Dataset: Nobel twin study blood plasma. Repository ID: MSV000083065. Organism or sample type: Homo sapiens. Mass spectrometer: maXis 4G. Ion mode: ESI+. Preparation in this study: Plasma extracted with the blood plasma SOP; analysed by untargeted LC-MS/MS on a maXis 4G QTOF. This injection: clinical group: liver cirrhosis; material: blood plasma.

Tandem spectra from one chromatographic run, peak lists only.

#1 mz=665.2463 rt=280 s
m/z	RelativeIntensity
103.0761	178
161.0662	190
162.0560	198
187.0875	230
188.0687	500
205.0992	313
222.0833	163
231.1185	163
232.0814	290
233.0936	357
241.0947	262
259.0997	174
281.1073	163
283.0674	186
298.0896	182
315.0970	999
315.1388	626
329.1260	214
333.1076	773
334.1232	222
365.1143	238
425.1397	234
443.1432	444
444.1417	170
457.7343	206
460.8996	182
461.1276	202
461.1575	718
502.2175	166
511.1990	186
512.2007	170
529.2079	813
530.2108	408
647.2367	373
662.4745	182
663.4761	222

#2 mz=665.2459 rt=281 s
m/z	RelativeIntensity
142.9364	200
160.0773	325
165.1154	229
166.9197	179
173.0802	187
181.0853	316
188.0677	454
206.0865	204
229.0925	400
230.0454	191
233.0922	566
234.9510	208
253.0981	416
255.0884	196
255.1155	250
273.1130	191
281.0961	241
291.0948	320
315.0944	782
315.1403	695
316.1396	241
333.1060	999
334.1165	250
374.2151	191
399.1406	200
408.1618	204
425.1315	221
425.1532	200
443.1547	212
461.1465	500
511.2034	350
529.2103	774
530.2082	212
531.2077	221
631.2440	196
665.2441	275

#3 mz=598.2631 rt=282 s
m/z	RelativeIntensity
104.1002	203
133.0838	165
136.9224	144
169.0999	182
184.0737	999
185.0706	148
200.9834	144
226.1103	157
243.1484	199
271.1053	182
285.1244	300
287.1358	330
287.1761	148
299.1399	601
300.1029	144
300.1396	364
347.2037	144
362.0207	174
380.0109	148
403.9188	271
407.1734	250
413.1333	157
429.2268	169
433.2391	157
517.6953	178
521.2556	148
535.5592	169
539.2336	284
540.2258	203
559.3180	144
564.3002	190
578.5522	161
595.3748	157
595.8572	165
596.1309	178
598.2708	470

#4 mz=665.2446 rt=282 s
m/z	RelativeIntensity
104.1080	537
119.0880	212
140.0843	221
142.9403	207
161.1166	354
163.0835	217
187.0865	295
188.0723	315
199.0361	212
205.0922	197
206.0947	212
223.0825	310
233.0905	596
238.1221	221
249.1672	221
269.0916	202
315.0959	787
315.1351	546
319.1273	246
333.1096	999
354.1756	266
399.1728	226
414.3178	217
443.1413	369
444.1497	325
461.1461	266
493.1895	266
529.2136	620
530.2041	600
552.2164	231
629.2327	310
631.2025	231
646.4478	251
647.2462	276
662.4614	364
663.4670	561

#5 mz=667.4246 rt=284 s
m/z	RelativeIntensity
101.0227	59
160.0744	51
170.0326	25
172.0769	25
187.0926	54
188.0652	54
205.1018	28
233.0901	69
241.0972	43
291.0928	33
315.0951	122
315.1321	170
321.0276	32
333.1078	177
334.1194	33
400.0824	27
416.1629	35
424.9160	28
451.1873	27
462.1554	29
470.2506	32
503.0912	27
505.2164	26
511.1883	40
512.2160	64
523.9175	29
529.2137	118
530.2108	51
532.1616	34
568.2347	31
575.2077	31
629.2242	61
631.2307	27
652.2840	29
665.4141	40
667.4262	999

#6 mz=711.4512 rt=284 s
m/z	RelativeIntensity
104.1068	62
105.0783	30
142.9397	36
144.9796	30
148.1034	38
153.1265	33
167.0865	42
202.9772	42
209.0774	32
241.0367	30
241.1357	42
259.0920	32
279.0436	32
319.0743	37
326.1036	43
357.1093	32
369.2352	30
371.2177	34
391.2256	32
396.1959	31
424.1516	31
429.2337	49
447.8936	30
451.1319	38
478.2914	38
507.0692	32
554.9355	34
561.0735	31
605.3210	38
640.1880	34
670.1541	41
676.3277	34
708.4534	33
709.1738	33
709.8327	35
711.4473	999

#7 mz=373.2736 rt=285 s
m/z	RelativeIntensity
95.0856	107
107.0560	96
123.0780	93
127.1031	96
130.0870	101
133.1044	120
147.1151	107
159.1112	290
166.1332	99
179.1352	133
187.1470	91
213.1604	130
214.1450	104
219.1748	93
221.1374	112
227.1780	234
241.1999	165
247.1703	226
255.2180	141
258.1977	91
275.8928	128
278.1557	128
281.1038	125
289.0725	96
295.2453	96
305.0393	99
311.1620	101
318.1334	93
319.2503	133
327.1657	221
328.6537	123
331.0639	91
355.1960	107
355.2660	999
356.2714	448
373.2694	576

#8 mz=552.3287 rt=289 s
m/z	RelativeIntensity
86.0933	58
104.1059	375
120.0866	52
125.1288	43
133.0863	71
184.0731	999
185.0748	94
325.1806	44
348.7260	42
351.9220	48
412.2086	127
431.9549	44
435.3797	40
454.2970	268
455.2934	52
498.4848	40
526.9809	74
534.3149	83
552.3323	828

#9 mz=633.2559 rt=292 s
m/z	RelativeIntensity
115.1307	89
167.1148	80
177.1020	89
184.0767	87
186.0856	85
186.1302	75
187.0486	105
194.0818	146
211.1203	137
216.0946	105
235.1251	82
239.1094	91
244.1362	94
259.1237	80
265.0897	85
276.9610	85
299.1403	288
299.9620	103
315.1397	178
327.1363	82
356.0403	107
356.9202	96
362.1608	105
368.1386	80
399.1473	89
399.3248	133
405.1607	101
418.1725	117
442.1454	89
450.2332	119
499.0065	96
502.9652	82
613.3904	112
615.2541	318
631.2465	123
633.2554	999

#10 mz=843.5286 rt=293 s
m/z	RelativeIntensity
111.0740	60
217.1403	58
223.1118	75
228.9043	71
246.9171	52
247.9297	83
255.1381	110
277.1641	56
317.1106	85
318.1805	52
319.9351	65
358.7643	50
402.9693	60
420.1763	69
429.1794	52
459.9540	96
460.5524	71
517.1861	58
543.9518	52
553.2238	54
563.9616	50
571.4969	104
574.0529	69
641.0577	83
655.9756	98
660.7317	75
665.5334	85
671.3193	77
690.0341	123
692.3143	73
708.9933	50
776.4028	62
805.1877	108
807.9989	204
840.5620	50
843.5229	999

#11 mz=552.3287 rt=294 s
m/z	RelativeIntensity
104.0897	53
104.1075	248
113.9626	50
115.9590	144
124.0805	71
124.9981	128
150.9629	69
155.0999	66
181.0300	53
184.0726	779
185.0706	57
186.0792	142
258.0666	51
258.1119	48
281.1469	87
312.9248	50
355.2714	66
357.2782	98
393.8564	55
394.0871	57
413.2018	66
418.0354	62
460.7277	83
470.2617	57
470.9792	53
519.2824	75
521.3041	66
523.9580	57
527.0007	59
527.5004	64
528.9803	67
534.3185	105
535.3170	60
540.3071	59
550.1938	92
552.3313	999

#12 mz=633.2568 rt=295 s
m/z	RelativeIntensity
143.0543	90
184.1151	70
184.9759	107
201.1599	57
208.0900	64
212.0917	57
212.1270	66
218.0426	114
226.1107	70
227.1804	64
239.1178	81
242.1215	70
257.1225	66
267.1082	116
282.1310	72
286.1393	59
299.1397	999
300.1360	73
300.2520	64
301.1265	62
306.1324	79
315.9875	61
343.1525	97
344.1695	62
365.3098	57
368.1711	62
374.1405	62
387.0927	64
390.9282	61
417.3083	68
429.1548	187
437.1750	59
463.1823	81
500.9606	66
631.2347	72
633.2526	230
